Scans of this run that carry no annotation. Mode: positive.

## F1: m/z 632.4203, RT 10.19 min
  632.414 100
  575.358 28
  233.078 28
  251.093 28
  630.399 27
  269.099 22
  520.285 19
  572.390 18
  551.445 16
  348.143 16
  403.212 15
  463.233 15
  461.274 14
  351.103 13
  445.217 13
  264.271 11
  331.211 11
  224.107 11
  460.269 11
  629.477 10
  629.399 10
  519.350 9

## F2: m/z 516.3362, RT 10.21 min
  516.329 100
  248.128 15
  202.123 14
  344.181 12
  239.237 8
  175.110 7
  220.133 7
  456.308 6
  404.202 6
  266.139 6
  230.118 5
  257.246 5
  203.123 4
  261.112 4
  174.127 4
  288.119 4
  143.015 3
  301.223 3
  403.238 3
  249.131 3
  149.061 3
  176.117 3

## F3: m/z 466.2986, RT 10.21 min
  466.293 100
  463.294 26
  464.295 22
  98.061 16
  190.084 7
  225.080 6
  191.089 6
  133.066 5
  429.290 5
  353.251 4
  464.676 3
  257.250 3
  177.130 3
  107.086 3
  126.051 3
  203.107 3
  356.221 3
  355.227 2
  262.178 2

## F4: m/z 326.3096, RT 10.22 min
  324.325 100
  326.305 30
  167.068 8
  247.242 8
  171.084 7
  198.179 7

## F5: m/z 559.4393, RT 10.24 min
  559.432 100
  317.190 10
  557.443 10
  459.274 9
  557.352 8
  221.094 8
  174.937 8
  264.177 8
  395.303 8
  126.056 7
  515.247 7
  223.142 7
  267.102 6
  425.198 6
  265.149 5
  516.244 5
  556.338 5

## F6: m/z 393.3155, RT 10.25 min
  155.082 100
  393.312 27
  149.025 24
  391.302 19
  390.293 15
  109.076 11
  171.121 9
  390.710 9
  355.190 8
  373.144 8
  122.097 8
  192.036 8
  377.319 6
  126.053 6
  140.075 6
  150.022 6
  352.293 6
  98.059 6

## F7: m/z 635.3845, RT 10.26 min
  635.378 100
  632.418 31
  633.411 21
  205.084 17
  251.089 13
  463.232 11
  572.393 9
  460.266 7
  309.152 7
  575.354 7
  224.094 7
  403.210 7
  520.288 7
  257.128 6
  269.100 6
  191.153 6
  515.322 6
  401.265 6
  351.292 6
  117.099 6
  517.350 5
  214.138 5

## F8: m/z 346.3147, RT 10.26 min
  346.312 100
  105.070 16
  327.791 8
  173.159 8
  109.068 7
  114.091 7
  177.162 7
  122.096 5
  149.023 5
  344.177 5

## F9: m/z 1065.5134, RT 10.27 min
  533.257 100
  534.263 39
  535.269 15
  536.272 9
  675.279 7
  676.296 5
  549.351 5
  555.242 4
  554.385 4
  537.280 4
  521.266 4
  220.075 3
  880.739 3
  406.157 3
  480.237 3

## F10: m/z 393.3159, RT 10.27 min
  155.082 100
  149.024 32
  393.310 24
  391.300 21
  156.086 13
  126.055 13
  167.042 9
  390.307 9
  348.255 8
  391.193 8
  205.118 8
  145.105 7
  112.080 7
  336.287 6
  98.059 6
  159.116 6
  377.326 5
  391.148 5

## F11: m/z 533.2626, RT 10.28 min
  533.257 100
  515.247 37
  507.277 20
  516.248 18
  435.256 13
  447.220 12
  505.262 9
  500.221 7
  474.243 7
  461.271 6
  448.222 6
  508.280 6
  461.235 5
  433.203 5
  506.240 4
  436.260 4
  434.248 4
  517.252 3
  463.288 3
  460.228 3
  473.231 3
  518.236 3

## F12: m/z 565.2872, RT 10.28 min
  565.282 100
  265.252 43
  547.271 28
  283.263 26
  247.241 14
  533.247 13
  284.267 12
  460.227 12
  537.286 12
  529.499 11
  548.278 11
  266.255 11
  563.347 9
  548.525 9
  488.335 9
  547.521 9
  213.188 8
  135.120 8
  462.229 8
  449.241 7
  463.211 7
  109.104 7

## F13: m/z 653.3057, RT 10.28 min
  533.216 100
  635.284 59
  575.266 56
  636.291 42
  475.210 39
  534.219 36
  561.213 35
  650.432 28
  651.490 24
  651.292 24
  651.395 24
  517.229 22
  603.256 22
  576.266 20
  651.428 20
  594.240 18
  501.196 17
  637.289 17
  487.216 16
  461.209 16
  476.221 15
  370.353 14

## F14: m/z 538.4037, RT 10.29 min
  536.275 100
  535.271 98
  507.278 16
  435.252 15
  508.281 14
  447.218 12
  436.259 8
  434.243 8
  448.222 7
  538.397 7
  506.233 7
  433.206 5
  461.234 4
  420.228 4
  433.238 3
  509.286 3

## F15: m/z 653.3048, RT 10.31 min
  653.297 100
  533.220 46
  635.285 44
  575.268 43
  534.223 21
  475.218 19
  636.288 17
  576.273 17
  651.287 15
  476.215 12
  593.230 12
  604.268 10
  487.222 9
  637.289 8
  515.204 7
  505.220 7
  577.271 7
  594.246 7
  650.459 7
  535.221 7
  651.412 6
  551.240 6

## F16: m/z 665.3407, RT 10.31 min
  665.333 100
  539.264 86
  540.271 35
  583.252 35
  584.258 26
  466.225 15
  545.213 12
  607.431 12
  393.263 11
  495.274 11
  522.268 10
  503.244 10
  421.272 9
  505.245 9
  627.333 8
  661.442 8
  361.215 8
  510.347 8
  663.405 8
  496.277 8
  573.221 8
  515.211 7

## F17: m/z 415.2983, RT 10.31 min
  415.293 100
  413.270 25
  185.127 11
  317.212 10
  371.289 9
  413.174 8
  376.284 8
  175.150 8
  358.278 8
  401.161 8
  98.059 6
  283.116 6
  153.057 6
  116.071 6
  412.307 6
  99.053 5
  203.138 5
  372.303 5
  377.294 5
  413.102 5
  397.320 5

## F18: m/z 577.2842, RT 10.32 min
  575.384 100
  185.062 62
  521.379 60
  235.064 58
  325.224 48
  575.210 48
  373.196 47
  445.729 47
  537.282 41
  265.257 40
  287.130 38
  407.203 36
  447.151 32
  399.255 31
  521.217 29
  575.136 28
  215.131 27
  535.255 27
  356.230 26
  479.242 26

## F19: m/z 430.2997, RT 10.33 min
  430.295 100
  148.037 21
  98.061 8
  149.043 4
  126.058 4
  427.299 4
  107.083 3
  173.135 3
  427.352 3
  312.268 3
  305.243 3
  195.152 3
  259.208 3
  428.238 2
  369.317 2
  231.170 2
  119.085 2
  299.240 2
  428.300 2
  195.117 2
  133.102 2
  367.303 2

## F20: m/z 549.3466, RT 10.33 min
  549.340 100
  377.192 14
  546.375 11
  547.373 10
  126.057 8
  489.317 7
  521.253 7
  251.093 7
  235.156 7
  438.214 6
  418.343 6
  388.321 6
  457.228 6
  119.085 6
  379.215 6
  118.074 5
  493.303 5
  265.080 5
  319.266 5
  412.251 5
  378.196 5
  449.525 5

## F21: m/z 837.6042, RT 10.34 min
  430.298 100
  148.037 41
  431.296 22
  126.054 14
  415.289 11
  366.280 11
  285.290 10
  468.119 10
  495.192 10
  428.273 9
  837.599 9
  835.484 8
  835.525 8
  82.108 8
  173.004 8
  321.202 8
  395.333 7
  506.350 7
  536.325 6
  432.293 6
  443.299 6
  420.263 6

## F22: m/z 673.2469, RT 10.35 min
  631.188 100
  633.189 94
  632.194 52
  634.193 37
  264.266 19
  509.254 16
  603.193 13
  605.198 12
  551.300 12
  436.219 12
  551.264 10
  670.621 9
  671.390 9
  671.424 9
  510.256 9
  615.251 9
  98.060 8
  435.218 8
  659.433 8
  508.241 8
  647.244 8
  105.073 8

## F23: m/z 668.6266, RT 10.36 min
  668.617 100
  631.186 46
  665.414 17
  665.323 14
  665.458 14
  666.453 13
  339.146 12
  584.254 12
  389.261 11
  519.231 11
  539.263 10
  540.258 10
  666.562 10
  666.417 9
  589.283 9
  509.245 9
  341.174 8
  625.271 8
  177.087 8
  391.249 8
  155.088 8
  160.081 8

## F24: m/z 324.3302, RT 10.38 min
  324.327 100
  284.294 26
  265.250 10
  283.261 7
  149.134 7
  125.098 7
  285.295 6
  181.154 6
  266.256 6
  265.166 5
  185.154 5
  265.283 5
  283.964 5
  199.176 4
  265.208 4
  151.144 4
  167.143 4
  95.086 4
  153.127 4
  107.086 4
  121.103 4
  139.113 4

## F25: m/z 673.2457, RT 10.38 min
  673.236 100
  631.189 43
  633.189 24
  634.195 16
  632.200 15
  671.496 12
  264.269 12
  509.252 11
  508.242 11
  510.264 10
  671.401 10
  671.543 9
  671.324 9
  671.451 8
  658.645 8
  603.194 8
  252.280 7
  283.260 7
  534.265 7
  436.230 7
  633.474 7
  578.250 6

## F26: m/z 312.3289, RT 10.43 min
  312.326 100
  242.247 19
  310.312 10
  141.004 7
  109.103 7
  243.242 5
  272.267 5
  133.104 5
  271.256 5
  310.149 4

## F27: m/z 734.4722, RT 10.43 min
  716.458 100
  717.455 50
  684.427 41
  734.467 30
  718.449 20
  685.430 17
  474.378 16
  133.099 14
  236.148 14
  194.097 14
  261.156 14
  365.300 13
  731.462 13
  699.445 13
  248.147 12
  147.109 12
  272.145 12
  374.236 11
  246.126 11
  125.092 11
  653.410 10
  180.083 10

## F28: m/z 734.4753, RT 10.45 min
  716.455 100
  717.457 59
  684.427 42
  685.430 20
  718.462 18
  652.398 17
  260.147 15
  140.054 11
  731.473 10
  302.157 9
  147.116 9
  208.115 8
  686.428 8
  340.207 8
  224.110 8
  246.128 7
  504.325 7
  144.098 7
  334.178 7
  169.085 6
  185.133 6
  159.122 6

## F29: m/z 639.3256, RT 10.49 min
  551.265 100
  639.318 94
  503.243 67
  637.298 57
  552.270 25
  553.279 25
  504.248 23
  521.256 20
  477.260 17
  637.400 16
  565.246 16
  219.172 16
  636.288 14
  476.250 14
  479.241 13
  368.205 13
  607.289 13
  608.282 13
  596.319 12
  465.228 12
  505.234 12
  535.259 11

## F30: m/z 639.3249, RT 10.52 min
  503.243 100
  565.246 63
  504.246 62
  521.257 48
  553.277 42
  607.290 34
  637.301 31
  554.286 26
  491.209 25
  522.252 24
  595.327 22
  563.298 21
  552.272 20
  537.248 20
  551.266 20
  219.174 18
  580.305 16
  636.294 15
  493.255 13
  621.303 13
  636.412 12
  566.248 12

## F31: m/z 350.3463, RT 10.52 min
  307.280 100
  240.224 69
  121.107 52
  170.152 51
  263.228 50
  198.179 48
  225.105 48
  109.098 46

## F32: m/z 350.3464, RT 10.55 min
  350.342 100
  254.249 12
  156.136 10
  332.324 9
  93.073 9
  95.085 9
  209.196 8
  278.926 8
  245.217 6
  291.265 6

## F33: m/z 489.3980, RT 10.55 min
  98.061 100
  190.082 23
  325.219 20
  126.055 19
  329.737 14
  173.137 14
  213.161 13
  217.195 13
  231.093 13
  472.377 10
  450.287 10
  486.306 10

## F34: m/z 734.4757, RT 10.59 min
  716.456 100
  684.429 47
  717.460 43
  734.468 32
  246.131 24
  260.147 19
  685.434 17
  718.459 15
  140.053 14
  358.219 13
  375.251 12
  522.340 12
  286.161 11
  125.095 10
  208.117 9
  224.110 9
  652.405 8
  141.090 8
  504.328 8
  338.191 8
  634.390 8
  340.210 7

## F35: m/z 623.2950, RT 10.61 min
  623.287 100
  535.271 43
  545.256 36
  621.305 24
  573.250 22
  546.258 21
  621.392 20
  605.271 15
  536.277 14
  574.249 12
  503.239 9
  564.275 9
  513.235 8
  476.220 8
  565.276 7
  547.264 6
  504.232 6
  486.211 6
  422.244 6
  591.264 5
  499.209 5
  239.092 5

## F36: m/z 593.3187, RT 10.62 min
  593.313 100
  551.266 39
  533.250 18
  552.265 15
  523.267 9
  505.261 8
  591.264 8
  534.263 7
  553.263 6
  577.297 6
  461.280 5
  577.520 5
  139.089 5
  291.260 5
  590.425 5
  590.367 5
  201.132 5
  222.074 5
  575.291 5
  490.365 5
  561.526 5
  465.335 5

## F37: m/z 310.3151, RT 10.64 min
  310.312 100
  256.267 8
  128.110 6
  114.090 6
  271.266 5
  100.074 5
  291.274 5
  156.138 4
  109.101 4
  109.063 4
  102.090 4
  289.272 4
  247.232 4
  263.275 4
  242.240 3
  94.932 3
  97.104 3
  268.290 3
  254.250 3
  212.993 3
  251.122 3
  141.113 2

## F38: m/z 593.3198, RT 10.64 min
  593.314 100
  551.266 49
  552.267 19
  533.258 15
  591.261 10
  463.214 6
  523.269 5
  576.313 5
  534.258 5
  461.279 5
  591.368 5
  553.271 5
  299.098 4
  522.246 4
  305.175 4
  461.233 4
  550.257 4
  505.258 4
  515.257 4
  327.229 3
  590.360 3
  591.407 3

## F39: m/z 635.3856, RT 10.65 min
  553.281 100
  595.329 61
  635.379 28
  503.250 28
  554.284 26
  251.091 19
  621.309 18
  521.259 15
  563.302 13
  633.431 12
  205.085 10
  549.246 10
  596.328 9
  480.251 9
  535.283 8
  504.252 8
  191.103 8
  211.104 7
  435.262 7
  524.235 7
  580.278 7
  477.280 7

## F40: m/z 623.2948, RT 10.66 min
  623.287 100
  545.256 98
  535.269 64
  546.261 48
  573.249 43
  536.275 29
  621.309 27
  605.276 24
  564.271 19
  606.279 17
  563.263 12
  574.250 12
  503.248 12
  547.263 10
  486.209 9
  621.392 9
  485.236 8
  459.220 7
  513.229 6
  475.209 6
  537.274 6
  478.236 6

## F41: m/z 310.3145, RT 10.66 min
  310.311 100
  271.263 12
  291.269 4
  256.264 4
  253.254 4
  142.126 3
  156.136 3
  274.256 3
  131.955 2
  239.122 2
  133.103 2
  216.107 2
  170.155 2
  105.080 2
  114.091 2
  178.087 2
  180.182 2
  215.099 2
  254.261 2
  278.332 2
  149.131 2
  128.111 2

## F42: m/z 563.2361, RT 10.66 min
  501.229 100
  503.210 66
  502.234 57
  504.213 50
  519.241 48
  520.240 38
  545.220 26
  473.230 16
  491.245 14
  486.199 13
  321.170 13
  476.249 13
  547.221 11
  114.057 10
  515.241 10
  131.084 10
  486.344 10
  534.339 10
  265.160 9
  447.390 9
  459.331 9
  521.267 9

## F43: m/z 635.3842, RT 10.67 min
  553.282 100
  635.376 67
  595.329 52
  503.245 40
  251.091 29
  233.082 24
  633.397 24
  632.440 21
  205.086 20
  593.240 19
  252.095 18
  554.278 17
  491.218 17
  521.264 15
  551.264 15
  165.095 14
  524.249 14
  615.411 14
  549.268 13
  465.221 13
  596.336 13
  563.301 13

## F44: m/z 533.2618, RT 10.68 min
  533.256 100
  505.261 20
  504.215 8
  506.265 8
  461.268 6
  475.248 3
  490.241 2
  460.229 2
  474.239 2
  491.240 2
  489.262 2
  446.212 2
  404.202 2
  462.275 2
  507.264 2
  518.233 2
  417.211 2
  446.250 1
  445.205 1
  432.190 1
  421.201 1
  433.234 1

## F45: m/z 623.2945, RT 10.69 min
  623.288 100
  545.256 50
  573.250 29
  546.260 27
  605.277 21
  535.270 16
  621.318 12
  606.278 8
  574.249 7
  476.224 7
  422.244 6
  487.214 5
  503.248 5
  518.254 5
  486.235 5
  320.151 5
  459.216 5
  504.217 5
  536.269 5
  565.287 5
  519.235 5
  621.387 5

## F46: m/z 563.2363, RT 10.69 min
  563.229 100
  501.230 51
  503.211 31
  502.231 23
  519.238 21
  520.244 10
  504.214 9
  476.254 4
  521.247 4
  561.341 4
  489.228 3
  505.216 3
  486.201 3
  499.211 3
  490.203 3
  491.208 3
  447.247 3
  491.245 3
  458.206 3
  293.174 3
  515.253 2
  432.224 2

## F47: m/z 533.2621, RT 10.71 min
  533.255 100
  505.258 16
  506.263 10
  461.271 5
  460.223 4
  504.215 3
  445.205 3
  446.239 3
  489.267 3
  462.282 3
  531.375 3
  275.140 3
  431.186 3
  474.245 2
  432.237 2
  421.240 2
  531.341 2
  435.253 2
  475.246 2
  490.263 2
  433.234 2
  446.289 2

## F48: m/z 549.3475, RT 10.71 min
  185.083 100
  437.199 62
  546.441 58
  529.392 52
  225.078 51
  186.084 47
  493.272 43
  357.255 40
  275.206 39
  439.220 39
  169.121 34
  275.747 34
  358.237 34
  491.344 33
  144.079 33
  248.127 33
  393.314 33
  439.304 33
  98.061 31
  292.200 30
  179.069 30
  534.517 30

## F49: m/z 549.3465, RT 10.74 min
  549.339 100
  185.084 14
  547.369 13
  225.077 11
  161.059 10
  205.095 8
  251.098 7
  379.212 7
  547.581 6
  159.123 6
  243.137 5
  98.064 5
  177.173 5
  546.489 5
  534.525 5
  179.070 5
  233.127 5
  133.066 5
  374.304 5
  379.320 4
  203.964 4
  226.083 4

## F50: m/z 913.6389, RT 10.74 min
  468.309 100
  469.314 38
  190.084 17
  470.313 10
  126.055 6
  98.061 4
  168.102 3
  191.093 3

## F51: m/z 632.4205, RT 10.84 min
  205.085 100
  171.113 95
  251.092 94
  269.104 81
  187.076 65
  233.082 53
  630.402 42
  223.096 35
  404.211 35
  149.134 34
  133.099 32
  206.093 32
  520.288 31
  151.075 30
  516.333 30
  629.415 29
  572.392 29
  140.075 28
  463.239 28
  87.109 27
  308.149 27
  165.129 26

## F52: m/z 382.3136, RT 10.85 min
  382.309 100
  157.100 19
  365.318 15
  211.149 13
  143.086 12
  173.135 11
  225.162 10
  199.147 9
  197.134 8
  177.135 7
  183.120 7
  109.101 7
  214.140 7
  149.131 6
  169.101 6
  159.115 6
  184.125 6
  231.169 6
  366.332 6
  380.306 5
  305.224 5
  210.142 5

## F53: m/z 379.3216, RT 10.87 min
  377.317 100
  157.098 97
  377.288 68
  151.146 51
  377.142 44
  228.999 43
  277.281 43
  377.175 43
  143.082 41
  347.183 32
  209.129 31
  109.100 30

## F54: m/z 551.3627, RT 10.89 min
  551.355 100
  549.340 86
  167.071 22
  225.075 19
  185.080 17
  207.065 17
  139.074 15
  161.059 10
  489.319 9
  179.069 8
  491.332 6
  264.267 6
  379.210 6
  186.083 6
  377.195 6
  107.087 4
  548.378 4
  267.079 4
  211.097 4
  437.210 4
  534.528 4
  160.077 4

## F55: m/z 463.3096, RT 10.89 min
  463.304 100
  361.329 10
  362.325 4
  105.070 4
  423.320 4
  132.109 3
  199.162 3
  402.772 3
  441.328 3
  461.356 3
  351.185 3
  368.224 3
  217.108 3
  123.117 3
  207.073 3
  215.178 3
  126.054 3
  186.095 3
  360.323 3
  185.084 2
  123.097 2
  402.344 2

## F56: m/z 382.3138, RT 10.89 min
  382.310 100
  380.258 7
  310.170 6
  284.303 6
  321.123 5
  359.046 5
  135.117 5
  363.293 4
  131.084 4
  352.301 4
  145.099 4

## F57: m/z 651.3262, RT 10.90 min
  651.317 100
  609.272 24
  649.303 24
  591.263 23
  573.284 20
  568.303 19
  589.287 17
  531.240 17
  476.214 16
  549.246 16
  533.261 16
  649.443 14
  456.294 14
  610.277 14
  135.080 13
  567.299 13
  284.151 13
  649.408 12
  609.349 12
  344.166 11
  503.239 11
  611.262 10

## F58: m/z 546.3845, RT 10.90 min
  207.067 100
  544.369 82
  225.075 80
  489.332 78
  291.196 69
  183.064 62
  357.219 59
  544.261 57
  167.073 54
  253.138 52
  317.210 52
  179.074 50
  161.060 49
  543.383 49
  185.081 44
  268.190 44
  433.259 44
  184.178 43
  467.343 43
  263.123 40
  281.138 39
  314.208 39

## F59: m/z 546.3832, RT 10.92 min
  546.378 100
  544.362 38
  467.334 28
  185.079 25
  543.383 23
  522.277 22
  410.210 21
  207.064 18
  225.076 18
  291.196 17
  464.229 16
  355.207 16
  294.190 15
  314.179 14
  183.065 13
  334.263 13
  124.038 13
  126.065 13
  245.111 13
  281.134 13
  180.077 12
  435.259 12

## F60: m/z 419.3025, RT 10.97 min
  126.055 100
  186.111 87
  98.060 79
  144.066 54
  168.100 44
  344.256 24
  180.065 17
  128.071 15
  114.052 15
  232.128 14
  219.214 13
  163.150 13
  318.210 13
  357.281 12
  301.208 11
  144.098 10
  237.220 10
  190.085 9
  359.328 8
  249.156 7
  417.292 7
  362.267 7

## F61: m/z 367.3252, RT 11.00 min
  367.320 100
  365.270 21
  347.259 13
  132.103 12
  133.100 11
  100.021 10
  111.119 9
  156.098 8
  123.130 8
  143.089 8
  321.158 8
  293.292 8
  228.111 7
  365.163 7
  185.150 6
  331.331 6
  165.094 5
  350.343 5

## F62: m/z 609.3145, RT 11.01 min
  609.309 100
  607.289 38
  549.252 21
  523.271 15
  591.297 15
  565.320 15
  547.272 12
  524.272 11
  476.221 9
  550.251 8
  566.321 7
  548.281 7
  592.301 7
  521.253 6
  539.266 5
  593.296 5
  563.299 5
  495.272 5
  496.284 5
  477.264 4
  450.241 4
  461.234 4

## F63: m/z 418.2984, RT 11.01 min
  418.292 100
  98.060 21
  128.072 13
  190.082 9
  110.063 8
  416.348 7
  107.044 7
  415.353 7
  372.222 6
  144.105 6
  186.113 5
  360.327 5
  144.060 5
  99.063 4
  145.102 4
  126.054 4
  173.099 4
  403.342 4
  415.286 4

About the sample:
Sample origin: Cyanobacteria
Mass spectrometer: maXis
Study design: A crude extract library of field-collected marine cyanobacteria from Panama and the Red Sea, profiled by LC-MS/MS for natural product discovery. Each run is a different field collection, with no designed comparison between groups.
Preparation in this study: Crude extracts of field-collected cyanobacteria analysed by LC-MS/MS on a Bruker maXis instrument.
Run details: material: field-collected marine cyanobacteria crude extract; method: maXis LC-MS/MS
Study: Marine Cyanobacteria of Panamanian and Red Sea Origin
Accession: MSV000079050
